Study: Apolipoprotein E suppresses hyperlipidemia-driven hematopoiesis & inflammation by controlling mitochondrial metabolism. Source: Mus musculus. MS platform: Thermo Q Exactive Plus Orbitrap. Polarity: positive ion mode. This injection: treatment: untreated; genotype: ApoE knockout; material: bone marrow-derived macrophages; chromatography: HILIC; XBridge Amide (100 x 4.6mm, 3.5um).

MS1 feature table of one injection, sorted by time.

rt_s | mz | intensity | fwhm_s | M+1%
232 | 640.9050 | 5.8e5 | 8 | 90
232 | 680.4277 | 5.8e5 | 7 | 105
232 | 661.3062 | 5.6e5 | 8 | -
232 | 661.1953 | 5.6e5 | 8 | 71
232 | 649.8106 | 5.4e5 | 7 | -
232 | 646.5195 | 5.3e5 | 8 | -
232 | 680.6518 | 5.2e5 | 7 | -
232 | 671.2014 | 4.9e5 | 8 | -
232 | 645.4077 | 4.9e5 | 8 | -
232 | 653.9122 | 4.8e5 | 7 | 70
232 | 662.8181 | 4.7e5 | 8 | -
232 | 631.9564 | 4.7e5 | 5 | -
232 | 641.0051 | 4.5e5 | 8 | -
232 | 695.6593 | 4.4e5 | 7 | -
232 | 676.0918 | 4.3e5 | 8 | -
232 | 670.7560 | 4.3e5 | 7 | -
232 | 710.1105 | 4.2e5 | 7 | -
232 | 632.0990 | 4.2e5 | 7 | -
232 | 676.3254 | 4.2e5 | 8 | -
232 | 700.2164 | 4.2e5 | 7 | -
232 | 705.2196 | 4.1e5 | 8 | -
232 | 685.0294 | 3.9e5 | 10 | -
232 | 641.8499 | 3.9e5 | 7 | -
232 | 651.1884 | 3.9e5 | 10 | -
232 | 636.6249 | 3.7e5 | 7 | 92
232 | 646.2967 | 3.7e5 | 8 | 126
232 | 695.2138 | 3.6e5 | 8 | -
232 | 631.7333 | 3.6e5 | 8 | -
232 | 632.2000 | 3.6e5 | 8 | -
232 | 636.8471 | 3.6e5 | 7 | -
232 | 658.8162 | 3.5e5 | 7 | -
232 | 690.3216 | 3.5e5 | 8 | 167
232 | 672.0246 | 3.4e5 | 8 | -
232 | 689.3336 | 3.3e5 | 8 | -
232 | 710.0008 | 3.3e5 | 8 | 85
232 | 650.0107 | 3.2e5 | 7 | -
232 | 631.9995 | 3.1e5 | 7 | -
232 | 698.1388 | 3.1e5 | 7 | -
232 | 664.4192 | 3.0e5 | 10 | -
232 | 666.4217 | 2.8e5 | 8 | -
232 | 693.8371 | 2.7e5 | 8 | -
232 | 636.9034 | 2.7e5 | 8 | -
232 | 724.8998 | 2.6e5 | 5 | -
232 | 675.4245 | 2.6e5 | 7 | 115
232 | 641.2058 | 2.6e5 | 7 | -
232 | 719.4504 | 2.5e5 | 7 | -
232 | 671.5235 | 2.5e5 | 10 | -
232 | 698.2369 | 2.5e5 | 10 | -
232 | 689.5338 | 2.4e5 | 10 | -
232 | 645.6084 | 2.4e5 | 8 | -
232 | 719.8976 | 2.4e5 | 10 | -
232 | 667.7223 | 2.3e5 | 10 | -
232 | 631.8996 | 2.3e5 | 7 | -
232 | 644.4070 | 2.2e5 | 7 | -
232 | 702.7392 | 2.1e5 | 8 | -
232 | 708.4444 | 2.1e5 | 8 | -
232 | 700.1057 | 2.1e5 | 10 | -
232 | 697.4367 | 2.1e5 | 10 | -
232 | 626.7295 | 2.1e5 | 7 | -
232 | 698.3394 | 2.0e5 | 10 | -
232 | 691.9345 | 2.0e5 | 10 | -
232 | 299.1619 | 1.9e5 | 8 | -
232 | 681.0522 | 1.9e5 | 7 | -
232 | 695.1019 | 1.9e5 | 7 | -
232 | 689.1317 | 1.8e5 | 8 | -
232 | 346.3106 | 1.8e5 | 7 | -
232 | 714.1970 | 1.6e5 | 7 | -
232 | 697.5618 | 1.6e5 | 10 | -
232 | 251.2006 | 1.5e5 | 10 | -
232 | 711.2447 | 1.5e5 | 8 | -
232 | 686.6817 | 1.5e5 | 8 | -
232 | 672.4242 | 1.3e5 | 10 | -
234 | 482.3608 | 1.1e6 | 7 | -
234 | 367.1322 | 8.9e5 | 7 | -
234 | 544.3404 | 8.8e5 | 7 | -
234 | 352.1327 | 8.3e5 | 5 | -
234 | 497.2364 | 7.8e5 | 7 | -
234 | 482.3246 | 7.1e5 | 7 | -
234 | 160.0427 | 7.1e5 | 5 | -
234 | 453.2098 | 6.9e5 | 7 | -
234 | 662.9181 | 6.8e5 | 7 | -
234 | 530.2884 | 6.6e5 | 7 | -
234 | 670.9786 | 6.5e5 | 8 | -
234 | 230.2479 | 5.9e5 | 5 | -
234 | 508.3766 | 5.8e5 | 7 | -
234 | 541.2628 | 5.6e5 | 7 | -
234 | 671.7231 | 5.5e5 | 10 | -
234 | 649.7102 | 5.5e5 | 8 | -
234 | 658.7157 | 5.5e5 | 8 | -
234 | 426.3580 | 5.5e5 | 7 | -
234 | 661.0839 | 5.4e5 | 7 | 83
234 | 287.2218 | 5.3e5 | 7 | -
234 | 680.5351 | 5.3e5 | 12 | 121
234 | 651.6340 | 5.0e5 | 7 | -
234 | 244.1909 | 5.0e5 | 7 | -
234 | 272.1859 | 4.9e5 | 5 | -
234 | 640.8044 | 4.8e5 | 10 | -
234 | 685.8752 | 4.7e5 | 8 | -
234 | 656.1907 | 4.6e5 | 10 | 74
234 | 705.1083 | 4.4e5 | 8 | -
234 | 658.4159 | 4.1e5 | 8 | 84
234 | 636.7359 | 3.9e5 | 8 | -
234 | 671.3137 | 3.8e5 | 7 | -
234 | 656.0810 | 3.7e5 | 10 | 178
234 | 269.2113 | 3.7e5 | 5 | -
234 | 662.7180 | 3.7e5 | 8 | 102
234 | 432.2805 | 3.6e5 | 7 | -
234 | 671.6226 | 3.6e5 | 8 | -
234 | 641.1053 | 3.3e5 | 8 | -
234 | 274.2016 | 3.2e5 | 10 | -
234 | 646.7416 | 3.1e5 | 8 | -
234 | 476.3068 | 3.1e5 | 7 | -
234 | 720.1182 | 3.0e5 | 7 | -
234 | 585.2884 | 3.0e5 | 7 | -
234 | 701.5582 | 2.9e5 | 7 | -
234 | 686.5571 | 2.9e5 | 7 | -
234 | 703.5739 | 2.8e5 | 8 | -
234 | 288.2171 | 2.8e5 | 10 | -
234 | 636.3017 | 2.7e5 | 10 | -
234 | 704.9965 | 2.6e5 | 5 | -
234 | 693.7357 | 2.6e5 | 10 | -
234 | 698.0375 | 2.5e5 | 5 | -
234 | 685.9867 | 2.5e5 | 8 | -
234 | 651.7459 | 2.5e5 | 8 | -
234 | 667.1200 | 2.5e5 | 7 | -
234 | 710.4464 | 2.5e5 | 7 | -
234 | 709.8887 | 2.3e5 | 7 | -
234 | 627.7970 | 2.3e5 | 7 | -
234 | 697.6864 | 2.2e5 | 5 | -
234 | 520.3334 | 2.2e5 | 5 | -
234 | 302.3055 | 2.1e5 | 13 | -
234 | 258.2794 | 2.1e5 | 10 | -
234 | 692.1851 | 2.0e5 | 8 | -
234 | 640.4059 | 1.9e5 | 7 | -
234 | 680.8294 | 1.9e5 | 8 | -
234 | 631.6213 | 1.6e5 | 10 | -
234 | 694.0355 | 1.6e5 | 8 | -
234 | 744.4629 | 1.5e5 | 12 | -
234 | 648.3185 | 1.5e5 | 8 | -
236 | 309.1269 | 7.2e5 | 7 | -
236 | 526.3145 | 4.1e5 | 7 | -
236 | 645.5085 | 4.1e5 | 8 | -
236 | 409.1834 | 3.6e5 | 8 | -
236 | 676.2012 | 1.9e5 | 10 | -
236 | 695.7701 | 1.9e5 | 10 | -
236 | 692.0595 | 1.9e5 | 7 | -
236 | 656.6356 | 1.5e5 | 8 | -
237 | 437.2359 | 1.4e5 | 8 | -
239 | 393.2094 | 8.7e4 | 19 | -
241 | 136.9402 | 2.8e5 | 14 | -
242 | 222.0549 | 9.8e5 | 25 | 9
242 | 120.9663 | 2.8e5 | 12 | -
242 | 222.0049 | 1.6e5 | 15 | -
242 | 225.0719 | 1.3e5 | 25 | -
242 | 237.9789 | 8.4e4 | 14 | -
242 | 206.0272 | 5.5e4 | 7 | -
244 | 206.0773 | 5.5e5 | 27 | 11
244 | 241.0494 | 2.8e5 | 25 | -
244 | 224.0880 | 1.4e5 | 17 | -
246 | 183.0614 | 2.6e5 | 24 | -
246 | 321.1305 | 1.8e5 | 22 | -
246 | 199.0388 | 1.7e5 | 24 | -
246 | 200.0229 | 1.7e5 | 24 | -
246 | 365.1565 | 1.3e5 | 19 | -
246 | 240.0655 | 6.8e4 | 12 | -
246 | 185.0212 | 5.5e4 | 17 | -
246 | 124.0240 | 4.7e4 | 7 | -
247 | 60.0446 | 7.2e5 | 120 | -
247 | 277.1045 | 6.4e5 | 29 | -
247 | 146.1650 | 2.4e5 | 34 | -
247 | 231.1198 | 2.2e5 | 22 | -
247 | 262.2011 | 1.2e5 | 25 | -
247 | 297.2013 | 1.1e5 | 15 | -
247 | 193.1434 | 8.5e4 | 37 | -
247 | 125.0820 | 8.3e4 | 60 | -
247 | 150.0549 | 8.0e4 | 17 | -
247 | 343.2586 | 8.0e4 | 24 | -
247 | 329.2430 | 5.8e4 | 12 | -
249 | 253.1755 | 4.1e5 | 15 | -
249 | 301.2119 | 1.5e5 | 43 | -
249 | 195.1116 | 1.3e5 | 17 | -
249 | 273.1674 | 1.3e5 | 46 | -
249 | 284.9541 | 7.6e4 | 39 | -
249 | 293.1147 | 7.3e4 | 44 | -
249 | 268.2116 | 7.3e4 | 41 | -
249 | 265.1408 | 6.5e4 | 70 | -
249 | 247.0941 | 5.3e4 | 13 | -
251 | 388.2534 | 8.8e5 | 32 | 18
251 | 432.2796 | 5.8e5 | 36 | 18
251 | 476.3058 | 3.6e5 | 46 | -
251 | 287.1962 | 2.9e5 | 44 | 17
251 | 305.1566 | 2.8e5 | 20 | -
251 | 240.1802 | 2.7e5 | 39 | -
251 | 285.2281 | 2.6e5 | 29 | -
251 | 182.0810 | 1.7e5 | 24 | -
251 | 564.3577 | 1.2e5 | 48 | -
251 | 315.2273 | 1.1e5 | 48 | -
251 | 288.2530 | 9.9e4 | 24 | -
251 | 138.0913 | 9.6e4 | 24 | -
251 | 395.2533 | 9.4e4 | 20 | -
251 | 226.0326 | 7.4e4 | 29 | -
251 | 608.3841 | 6.4e4 | 46 | -
251 | 223.1537 | 5.9e4 | 34 | -
251 | 166.0543 | 5.7e4 | 13 | -
251 | 290.1596 | 5.5e4 | 43 | -
251 | 284.2064 | 5.4e4 | 43 | -
251 | 249.1344 | 4.3e4 | 12 | -
253 | 209.0518 | 2.8e5 | 41 | -
253 | 209.1382 | 2.2e5 | 25 | -
253 | 226.1647 | 2.1e5 | 31 | -
253 | 288.2278 | 2.0e5 | 41 | -
253 | 72.0808 | 1.9e5 | 118 | -
253 | 251.1252 | 1.4e5 | 93 | -
253 | 313.2117 | 1.3e5 | 39 | -
253 | 315.1909 | 1.0e5 | 48 | -
253 | 126.0548 | 1.0e5 | 63 | -
253 | 146.0599 | 9.8e4 | 20 | -
253 | 131.0814 | 9.7e4 | 53 | -
253 | 340.2586 | 8.0e4 | 31 | -
253 | 212.1182 | 7.2e4 | 24 | -
253 | 359.2534 | 6.8e4 | 48 | -
253 | 198.0524 | 6.8e4 | 27 | -
253 | 331.1858 | 6.0e4 | 31 | -
253 | 299.1961 | 5.6e4 | 31 | -
253 | 317.1700 | 5.5e4 | 41 | -
253 | 225.1340 | 5.0e4 | 12 | -
254 | 252.9393 | 7.3e4 | 29 | -
254 | 221.1695 | 5.5e4 | 29 | -
254 | 219.1086 | 4.5e4 | 12 | -
254 | 62.0602 | 3.7e4 | 15 | -
256 | 393.2853 | 4.2e5 | 46 | -
256 | 86.0964 | 2.5e5 | 116 | -
256 | 195.1152 | 2.0e5 | 20 | -
256 | 125.0708 | 1.8e5 | 41 | -
256 | 168.0252 | 1.2e5 | 37 | -
256 | 280.2114 | 8.6e4 | 34 | -
256 | 182.1386 | 8.1e4 | 29 | -
256 | 375.0977 | 7.8e4 | 34 | -
256 | 195.1350 | 7.6e4 | 27 | -
256 | 252.1885 | 6.2e4 | 39 | -
256 | 288.0871 | 5.4e4 | 99 | -
256 | 328.9049 | 5.3e4 | 26 | -
256 | 210.1698 | 5.0e4 | 29 | -
256 | 204.1229 | 4.6e4 | 31 | -
256 | 75.0553 | 4.1e4 | 94 | -
258 | 225.0292 | 1.0e6 | 39 | -
258 | 244.1905 | 6.8e5 | 32 | -
258 | 233.9146 | 5.3e5 | 31 | -
258 | 184.0028 | 4.9e5 | 37 | -
258 | 227.1751 | 4.6e5 | 29 | 14
258 | 235.9127 | 4.2e5 | 32 | -
258 | 258.1982 | 3.0e5 | 41 | -
258 | 206.1385 | 3.0e5 | 36 | -
258 | 200.1450 | 2.9e5 | 41 | 20
258 | 159.1127 | 2.8e5 | 115 | -
258 | 136.0617 | 2.7e5 | 67 | -
258 | 246.1698 | 2.6e5 | 36 | -
258 | 180.1089 | 2.5e5 | 39 | -
258 | 230.1748 | 2.4e5 | 34 | -
258 | 445.2326 | 2.0e5 | 55 | 34
258 | 266.1052 | 2.0e5 | 34 | -
258 | 520.3322 | 2.0e5 | 46 | 24
258 | 117.1134 | 1.8e5 | 39 | -
258 | 345.2301 | 1.8e5 | 25 | -
258 | 150.1124 | 1.7e5 | 41 | -
258 | 175.1076 | 1.6e5 | 34 | -
258 | 387.1797 | 1.6e5 | 99 | -
258 | 170.0810 | 1.5e5 | 39 | -
258 | 434.3119 | 1.4e5 | 55 | -
258 | 324.1579 | 1.4e5 | 39 | -
258 | 283.0941 | 1.4e5 | 82 | -
258 | 174.1123 | 1.3e5 | 31 | -
258 | 405.2097 | 1.3e5 | 77 | -
258 | 393.1578 | 1.3e5 | 39 | -
258 | 84.0573 | 1.3e5 | 72 | -
258 | 129.1022 | 1.2e5 | 105 | -
258 | 253.1905 | 1.2e5 | 31 | -
258 | 303.1910 | 1.2e5 | 41 | -
258 | 211.1327 | 1.1e5 | 36 | -
258 | 255.1588 | 1.1e5 | 36 | -
258 | 237.1095 | 9.6e4 | 98 | -
258 | 259.1902 | 9.6e4 | 27 | -
258 | 329.2066 | 9.3e4 | 55 | -
258 | 288.1803 | 9.1e4 | 37 | -
258 | 477.3095 | 8.9e4 | 27 | -
258 | 340.2324 | 8.8e4 | 32 | -
258 | 191.0504 | 8.7e4 | 50 | -
258 | 103.9551 | 8.7e4 | 34 | -
258 | 241.1791 | 8.6e4 | 36 | -
258 | 203.1834 | 8.5e4 | 34 | -
258 | 127.0865 | 8.2e4 | 93 | -
258 | 125.0902 | 8.2e4 | 39 | -
258 | 192.9442 | 8.1e4 | 44 | -
258 | 164.0067 | 8.0e4 | 29 | -
258 | 189.0194 | 8.0e4 | 25 | -
258 | 196.1541 | 7.8e4 | 29 | -
258 | 281.1147 | 7.6e4 | 65 | -
258 | 295.1306 | 7.6e4 | 46 | -
258 | 276.1802 | 7.4e4 | 39 | -
258 | 243.0020 | 7.4e4 | 43 | -
258 | 158.1175 | 7.1e4 | 67 | -
258 | 269.0783 | 6.9e4 | 34 | -
258 | 281.1064 | 6.7e4 | 27 | -
258 | 263.1851 | 6.6e4 | 34 | -
258 | 304.1749 | 6.5e4 | 39 | -
258 | 269.2106 | 6.4e4 | 38 | -
258 | 308.1156 | 6.3e4 | 36 | -
258 | 187.9991 | 6.2e4 | 19 | -
258 | 126.0661 | 5.8e4 | 29 | -
258 | 154.0861 | 5.6e4 | 39 | -
258 | 115.0695 | 5.6e4 | 94 | -
258 | 294.1729 | 5.6e4 | 48 | -
258 | 297.1456 | 5.4e4 | 79 | -
258 | 136.0968 | 5.3e4 | 32 | -
259 | 186.0580 | 9.1e5 | 38 | -
259 | 247.1664 | 9.1e5 | 98 | -
259 | 133.0858 | 6.0e5 | 31 | -
259 | 130.0862 | 5.1e5 | 36 | -
259 | 302.2433 | 4.8e5 | 44 | 20
259 | 283.1747 | 3.7e5 | 29 | -
259 | 89.0596 | 3.3e5 | 31 | -
259 | 104.0705 | 3.2e5 | 63 | -
259 | 262.1647 | 3.1e5 | 34 | -
259 | 337.1418 | 2.5e5 | 43 | -
259 | 229.1432 | 2.4e5 | 31 | -
259 | 177.1120 | 2.3e5 | 27 | -
259 | 226.1799 | 2.2e5 | 34 | -
259 | 267.0991 | 1.9e5 | 46 | -
259 | 195.1133 | 1.8e5 | 29 | -
259 | 324.8451 | 1.8e5 | 29 | -
259 | 260.1855 | 1.6e5 | 38 | -
259 | 162.0085 | 1.5e5 | 32 | -
259 | 326.2168 | 1.5e5 | 39 | -
259 | 253.0835 | 1.4e5 | 43 | -
259 | 278.1058 | 1.2e5 | 41 | -
259 | 243.1589 | 1.0e5 | 41 | -
259 | 245.1745 | 9.9e4 | 31 | -
259 | 327.2007 | 9.5e4 | 24 | -
259 | 279.0930 | 9.1e4 | 111 | -
259 | 66.0340 | 9.1e4 | 113 | -
259 | 174.1487 | 9.0e4 | 34 | -
259 | 201.9755 | 8.6e4 | 41 | -
259 | 145.0970 | 8.6e4 | 50 | -
259 | 257.2016 | 8.2e4 | 34 | -
259 | 199.1487 | 8.2e4 | 39 | -
259 | 395.1949 | 8.1e4 | 34 | -
259 | 304.0608 | 7.9e4 | 41 | -
259 | 312.1551 | 7.9e4 | 69 | -
259 | 268.9804 | 7.8e4 | 32 | -
259 | 230.1391 | 7.1e4 | 39 | -
259 | 172.1330 | 7.0e4 | 44 | -
259 | 316.1960 | 6.9e4 | 27 | -
259 | 212.1385 | 6.9e4 | 27 | -
259 | 280.1209 | 6.8e4 | 41 | -
259 | 300.2160 | 6.4e4 | 39 | -
259 | 185.1170 | 6.4e4 | 36 | -
259 | 255.1952 | 6.3e4 | 12 | -
259 | 276.1438 | 5.8e4 | 32 | -
259 | 322.1320 | 5.8e4 | 38 | -
259 | 109.0760 | 5.7e4 | 60 | -
259 | 243.9277 | 5.7e4 | 31 | -
259 | 224.0946 | 5.5e4 | 44 | -
259 | 318.1905 | 5.3e4 | 32 | -
259 | 234.1334 | 5.2e4 | 22 | -
259 | 358.3673 | 5.2e4 | 22 | -
259 | 91.0583 | 5.1e4 | 94 | -
259 | 244.1542 | 4.4e4 | 20 | -
261 | 74.0964 | 6.3e5 | 55 | -
261 | 188.9575 | 1.7e5 | 25 | -
261 | 184.1807 | 1.7e5 | 46 | -
261 | 70.0652 | 1.0e5 | 116 | -
261 | 126.0774 | 9.6e4 | 53 | -
261 | 201.1344 | 7.2e4 | 41 | -
261 | 211.0495 | 4.5e4 | 10 | -
261 | 180.1018 | 4.3e4 | 8 | -
261 | 267.1565 | 4.3e4 | 15 | -
263 | 124.0869 | 1.0e6 | 43 | -
263 | 100.0756 | 1.3e5 | 105 | -
263 | 69.0448 | 1.3e5 | 62 | -
263 | 146.0811 | 1.0e5 | 98 | -
263 | 394.2888 | 8.8e4 | 46 | -
263 | 96.0556 | 5.6e4 | 41 | -
263 | 148.0967 | 5.2e4 | 31 | -
263 | 73.0760 | 5.0e4 | 38 | -
264 | 207.1590 | 4.5e5 | 115 | 11
264 | 170.1287 | 3.0e5 | 50 | -
264 | 232.1541 | 2.0e5 | 32 | -
264 | 106.0862 | 1.7e5 | 41 | -
264 | 113.1072 | 1.5e5 | 41 | -
264 | 190.9571 | 1.5e5 | 29 | -
264 | 88.0756 | 1.1e5 | 51 | -
264 | 197.1171 | 1.1e5 | 29 | -
264 | 202.1071 | 1.0e5 | 32 | -
264 | 316.2112 | 1.0e5 | 50 | -
264 | 60.0640 | 1.0e5 | 38 | -
264 | 115.0866 | 9.8e4 | 116 | -
264 | 212.1638 | 9.0e4 | 29 | -
264 | 245.1937 | 8.7e4 | 32 | -
264 | 190.0556 | 8.5e4 | 32 | -
264 | 495.7984 | 8.3e4 | 32 | -
